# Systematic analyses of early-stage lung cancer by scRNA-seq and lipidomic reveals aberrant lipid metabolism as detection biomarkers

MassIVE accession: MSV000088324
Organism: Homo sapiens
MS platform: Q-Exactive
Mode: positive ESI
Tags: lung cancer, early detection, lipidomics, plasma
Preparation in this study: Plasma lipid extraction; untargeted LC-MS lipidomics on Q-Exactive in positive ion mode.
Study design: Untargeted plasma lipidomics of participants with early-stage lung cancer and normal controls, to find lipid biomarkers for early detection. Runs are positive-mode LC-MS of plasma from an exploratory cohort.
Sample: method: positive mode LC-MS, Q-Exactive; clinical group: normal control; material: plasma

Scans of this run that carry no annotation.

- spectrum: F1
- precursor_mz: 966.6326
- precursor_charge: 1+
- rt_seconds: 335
#ProductMz,intensity
259.169,100.0
203.107,20.3
260.173,11.3
$$$$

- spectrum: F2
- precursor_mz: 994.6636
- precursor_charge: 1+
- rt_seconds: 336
#ProductMz,intensity
259.169,100.0
994.667,31.8
184.074,20.2
203.107,13.9
260.173,10.4
$$$$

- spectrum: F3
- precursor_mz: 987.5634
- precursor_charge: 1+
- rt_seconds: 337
#ProductMz,intensity
987.563,100.0
184.074,20.9
91.932,11.6
650.137,11.0
913.513,6.9
86.097,6.6
954.587,2.5
914.512,2.2
91.927,2.0
973.219,1.9
551.244,1.9
310.916,1.7
176.124,1.5
70.935,1.4
$$$$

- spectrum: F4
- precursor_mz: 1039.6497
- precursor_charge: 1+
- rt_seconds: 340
#ProductMz,intensity
184.074,100.0
86.097,28.0
259.171,24.1
91.928,21.0
91.934,18.6
1039.639,11.6
862.911,7.9
854.153,7.8
576.073,7.2
609.612,7.2
125.000,6.9
186.119,6.6
117.901,6.2
130.039,5.9
97.117,5.4
$$$$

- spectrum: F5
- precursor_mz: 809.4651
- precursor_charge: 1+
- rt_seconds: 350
#ProductMz,intensity
59.061,100.0
184.073,43.9
91.932,36.3
809.459,10.2
443.545,8.4
565.684,8.0
731.525,7.4
586.275,7.2
125.853,6.9
297.759,6.8
379.786,6.6
780.810,6.6
64.052,5.6
128.031,5.6
56.987,4.7
$$$$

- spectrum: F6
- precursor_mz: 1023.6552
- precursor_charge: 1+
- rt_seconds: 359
#ProductMz,intensity
184.074,100.0
86.097,28.2
125.000,21.8
259.170,21.6
447.244,7.1
242.766,5.9
80.052,5.2
$$$$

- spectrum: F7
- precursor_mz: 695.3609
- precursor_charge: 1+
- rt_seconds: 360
#ProductMz,intensity
59.061,100.0
91.928,12.8
91.934,10.5
88.113,4.7
$$$$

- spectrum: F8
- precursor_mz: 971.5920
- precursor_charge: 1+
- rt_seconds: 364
#ProductMz,intensity
184.074,100.0
897.511,42.3
91.932,31.7
86.097,27.1
898.509,25.0
125.000,12.9
858.446,5.9
185.077,5.8
870.514,4.0
$$$$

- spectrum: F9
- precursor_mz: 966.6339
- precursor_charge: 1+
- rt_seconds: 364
#ProductMz,intensity
219.102,100.0
259.169,92.6
163.039,59.1
203.106,27.4
184.073,27.0
219.174,18.1
91.934,12.3
91.928,11.6
163.112,7.3
745.396,6.9
260.172,5.9
86.097,4.7
267.123,4.5
$$$$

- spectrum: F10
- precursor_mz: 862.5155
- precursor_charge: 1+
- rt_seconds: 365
#ProductMz,intensity
184.074,100.0
86.097,17.6
862.509,10.5
125.000,7.8
91.932,4.8
$$$$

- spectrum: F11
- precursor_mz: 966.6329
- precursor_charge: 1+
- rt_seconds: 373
#ProductMz,intensity
259.169,100.0
203.107,17.4
260.173,11.7
219.175,5.8
184.073,5.8
$$$$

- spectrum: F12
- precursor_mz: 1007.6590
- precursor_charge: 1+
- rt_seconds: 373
#ProductMz,intensity
184.074,100.0
91.932,31.3
86.097,25.6
723.126,8.2
125.000,7.8
419.103,7.6
630.847,6.8
258.748,6.6
82.946,6.4
103.956,6.2
183.128,5.9
$$$$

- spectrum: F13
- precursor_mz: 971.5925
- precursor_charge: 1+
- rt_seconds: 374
#ProductMz,intensity
184.074,100.0
971.587,64.5
938.586,20.8
86.097,20.8
125.000,13.7
219.175,9.4
91.932,5.2
$$$$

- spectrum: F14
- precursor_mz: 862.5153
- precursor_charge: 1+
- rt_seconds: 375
#ProductMz,intensity
184.074,100.0
86.097,23.8
862.506,12.9
125.000,11.4
91.929,6.7
91.935,4.7
$$$$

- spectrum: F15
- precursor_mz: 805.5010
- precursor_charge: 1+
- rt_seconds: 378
#ProductMz,intensity
184.074,100.0
86.097,18.3
787.484,14.7
125.001,9.4
414.270,5.0
$$$$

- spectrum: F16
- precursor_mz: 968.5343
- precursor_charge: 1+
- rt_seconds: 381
#ProductMz,intensity
184.074,100.0
86.097,19.1
968.534,18.1
125.000,16.5
259.170,14.1
91.932,10.6
260.173,4.1
$$$$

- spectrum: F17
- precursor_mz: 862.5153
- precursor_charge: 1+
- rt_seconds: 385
#ProductMz,intensity
184.074,100.0
86.097,17.9
862.512,11.8
125.000,7.9
91.930,4.2
$$$$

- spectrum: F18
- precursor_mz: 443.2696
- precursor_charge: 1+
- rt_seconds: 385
#ProductMz,intensity
59.061,100.0
341.236,21.1
91.929,10.1
359.248,9.2
323.227,6.9
443.271,5.7
71.086,4.9
88.113,4.6
$$$$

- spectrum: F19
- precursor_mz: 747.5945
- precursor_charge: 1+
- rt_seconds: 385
#ProductMz,intensity
747.594,100.0
59.061,15.8
91.930,8.0
83.067,4.7
604.154,2.5
89.019,2.2
184.074,2.2
98.006,1.9
149.177,1.9
71.940,1.7
$$$$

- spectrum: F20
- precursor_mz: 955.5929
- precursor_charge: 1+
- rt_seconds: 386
#ProductMz,intensity
955.593,100.0
184.074,14.8
219.174,7.1
369.204,5.4
677.405,5.4
301.178,4.8
86.097,3.6
703.422,3.5
443.243,3.2
91.929,2.4
125.000,2.4
427.247,2.2
678.410,1.7
259.171,1.5
473.254,1.5
91.935,0.9
371.221,0.8
734.438,0.8
631.405,0.7
357.207,0.7
203.144,0.7
$$$$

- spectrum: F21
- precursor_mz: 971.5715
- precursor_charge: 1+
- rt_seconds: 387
#ProductMz,intensity
971.568,100.0
184.074,60.0
86.097,12.4
897.512,8.5
125.001,7.3
898.515,5.0
107.954,2.8
91.933,2.7
185.078,2.6
$$$$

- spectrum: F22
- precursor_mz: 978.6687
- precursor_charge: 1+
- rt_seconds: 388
#ProductMz,intensity
259.170,100.0
978.669,59.6
184.074,32.7
203.107,17.5
91.930,13.7
86.097,6.1
260.173,5.5
125.000,4.6
$$$$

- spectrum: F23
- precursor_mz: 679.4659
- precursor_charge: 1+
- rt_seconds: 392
#ProductMz,intensity
59.061,100.0
572.360,52.1
232.061,41.9
188.071,19.8
573.362,12.0
156.045,6.9
91.933,4.6
$$$$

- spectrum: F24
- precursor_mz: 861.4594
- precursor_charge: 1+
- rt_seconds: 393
#ProductMz,intensity
184.074,100.0
86.097,17.0
861.462,14.0
125.000,8.8
803.401,7.4
83.050,5.9
88.113,4.4
$$$$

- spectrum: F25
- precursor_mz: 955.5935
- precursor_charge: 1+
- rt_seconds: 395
#ProductMz,intensity
955.594,100.0
184.074,92.5
86.097,20.1
125.000,10.1
219.175,8.1
369.205,7.1
677.403,6.5
185.078,5.1
259.170,4.2
443.241,4.1
$$$$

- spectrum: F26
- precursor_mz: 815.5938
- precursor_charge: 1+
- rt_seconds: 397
#ProductMz,intensity
341.237,100.0
457.285,55.4
359.247,30.3
323.225,23.7
342.241,10.8
458.288,7.7
184.074,7.3
397.264,6.9
415.274,6.6
$$$$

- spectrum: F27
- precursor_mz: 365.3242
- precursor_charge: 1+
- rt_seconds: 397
#ProductMz,intensity
365.324,100.0
99.063,15.2
91.931,3.1
81.053,2.9
347.313,1.8
63.043,1.6
88.113,1.2
291.288,0.8
$$$$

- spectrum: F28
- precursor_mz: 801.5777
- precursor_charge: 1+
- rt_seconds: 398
#ProductMz,intensity
341.237,100.0
443.269,47.9
323.226,28.8
359.247,27.0
342.240,11.2
397.263,7.8
415.272,6.9
663.525,6.2
755.574,6.2
444.273,4.9
681.536,4.6
$$$$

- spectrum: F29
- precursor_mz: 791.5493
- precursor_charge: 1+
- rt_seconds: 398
#ProductMz,intensity
341.237,100.0
323.226,30.9
359.247,27.5
415.274,13.3
342.240,10.9
755.572,9.1
397.264,7.6
433.239,7.0
681.535,6.4
663.524,6.1
$$$$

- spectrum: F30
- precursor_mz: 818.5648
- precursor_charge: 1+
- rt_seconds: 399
#ProductMz,intensity
341.237,100.0
460.258,62.2
359.247,32.1
323.225,23.8
342.240,18.3
461.264,8.5
397.263,6.3
360.251,5.5
149.012,4.9
193.997,4.3
$$$$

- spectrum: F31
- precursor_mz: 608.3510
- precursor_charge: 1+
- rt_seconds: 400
#ProductMz,intensity
165.027,100.0
608.352,33.0
347.292,12.6
91.929,4.8
$$$$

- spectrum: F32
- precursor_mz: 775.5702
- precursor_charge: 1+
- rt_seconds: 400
#ProductMz,intensity
399.296,100.0
361.281,58.5
151.001,30.9
665.557,24.9
739.594,23.1
400.299,17.0
169.012,16.5
343.270,14.9
568.428,12.5
568.929,11.6
362.283,10.8
133.035,10.3
389.274,8.8
237.135,7.6
666.560,7.6
417.309,6.5
740.601,6.4
91.931,5.9
721.581,4.7
341.237,4.2
341.305,4.0
$$$$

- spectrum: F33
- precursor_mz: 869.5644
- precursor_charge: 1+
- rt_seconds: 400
#ProductMz,intensity
341.237,100.0
511.257,62.3
359.247,28.1
323.225,26.8
397.264,25.1
342.240,11.0
512.260,8.4
415.274,7.6
184.074,5.8
$$$$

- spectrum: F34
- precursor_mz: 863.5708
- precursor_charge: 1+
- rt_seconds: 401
#ProductMz,intensity
341.237,100.0
397.263,34.9
184.074,33.5
359.247,29.2
505.261,27.5
323.225,25.4
755.573,12.9
415.274,11.1
342.241,10.2
86.097,8.1
$$$$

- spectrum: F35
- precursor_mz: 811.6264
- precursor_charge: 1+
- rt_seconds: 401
#ProductMz,intensity
453.320,100.0
454.323,13.9
184.074,12.2
186.948,9.6
341.305,5.7
$$$$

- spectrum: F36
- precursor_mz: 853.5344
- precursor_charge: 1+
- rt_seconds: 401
#ProductMz,intensity
495.231,100.0
341.237,30.7
246.980,27.9
228.969,25.3
496.236,12.8
149.012,12.1
359.248,10.5
323.225,9.5
184.074,7.9
131.002,7.8
853.541,6.7
135.031,5.3
361.280,4.0
$$$$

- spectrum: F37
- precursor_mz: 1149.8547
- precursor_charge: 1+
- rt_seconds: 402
#ProductMz,intensity
341.237,100.0
791.549,37.0
359.247,30.4
755.572,22.6
323.225,21.2
415.274,14.4
397.264,11.4
342.240,9.9
681.535,9.1
792.555,8.9
756.574,7.2
663.526,7.0
184.074,6.8
433.240,5.1
$$$$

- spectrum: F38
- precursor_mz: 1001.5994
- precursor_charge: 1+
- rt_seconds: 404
#ProductMz,intensity
643.294,100.0
259.170,29.0
644.297,19.1
184.074,11.1
260.173,6.3
203.107,5.8
$$$$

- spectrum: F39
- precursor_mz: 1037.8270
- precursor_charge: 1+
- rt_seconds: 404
#ProductMz,intensity
341.237,100.0
679.520,95.0
339.221,51.7
184.074,47.7
359.248,34.2
323.226,23.5
321.210,23.2
680.524,21.3
86.097,12.1
342.241,9.9
125.000,7.9
91.929,5.5
259.170,5.1
340.224,5.1
397.262,4.4
104.108,4.3
$$$$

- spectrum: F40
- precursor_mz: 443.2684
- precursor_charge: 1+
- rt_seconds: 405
#ProductMz,intensity
341.237,100.0
443.271,54.2
323.225,35.2
359.247,33.4
342.241,15.5
397.262,13.1
59.061,11.2
91.929,7.8
56.966,6.6
176.047,6.4
177.043,6.2
84.912,5.6
382.302,5.1
101.060,4.5
$$$$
